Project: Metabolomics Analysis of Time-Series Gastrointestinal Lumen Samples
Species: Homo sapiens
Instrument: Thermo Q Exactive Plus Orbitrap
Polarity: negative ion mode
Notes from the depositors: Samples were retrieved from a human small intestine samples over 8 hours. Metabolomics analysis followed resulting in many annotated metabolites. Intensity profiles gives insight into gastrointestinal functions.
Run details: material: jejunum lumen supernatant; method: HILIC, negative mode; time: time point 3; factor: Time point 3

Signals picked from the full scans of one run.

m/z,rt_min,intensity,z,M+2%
213.878,4.08,8.5e4,-,-
153.867,4.08,1.3e5,-,-
130.086,4.08,1.1e5,-,-
116.024,4.08,1.1e5,1,-
98.938,4.10,1.7e5,-,-
84.007,4.10,1.3e5,-,-
101.932,4.10,3.9e5,-,-
75.007,4.10,7.8e4,-,-
118.021,4.11,5.4e5,-,-
89.023,4.11,4.2e5,-,-
145.922,4.11,1.1e5,-,-
112.984,4.11,4.7e5,-,-
325.183,4.11,2.3e5,1,-
99.007,4.11,3.9e5,1,-
257.027,4.11,2.8e5,1,-
311.167,4.11,2.5e5,1,-
174.976,4.11,2.1e5,1,31
134.893,4.11,1.5e5,-,-
257.946,4.11,1.5e5,1,-
153.867,4.11,1.4e5,-,-
96.958,4.11,1.1e5,-,-
297.152,4.11,1.0e5,1,-
68.994,4.11,7.4e4,-,-
61.987,4.12,3.9e5,-,-
132.866,4.12,3.8e5,-,-
235.917,4.12,1.5e5,-,-
155.864,4.12,9.1e4,-,-
216.943,4.12,2.2e5,-,-
101.932,4.13,3.8e5,-,-
65.013,4.13,2.4e5,-,-
116.919,4.14,1.3e5,-,-
117.014,4.14,9.6e4,-,-
87.007,4.14,8.3e4,-,-
98.938,4.16,1.5e5,-,-
116.927,4.16,4.5e5,-,-
160.934,4.16,2.1e5,-,-
84.007,4.16,1.1e5,-,-
112.984,4.17,4.8e5,-,-
116.919,4.17,1.7e5,-,-
99.007,4.17,1.8e5,-,-
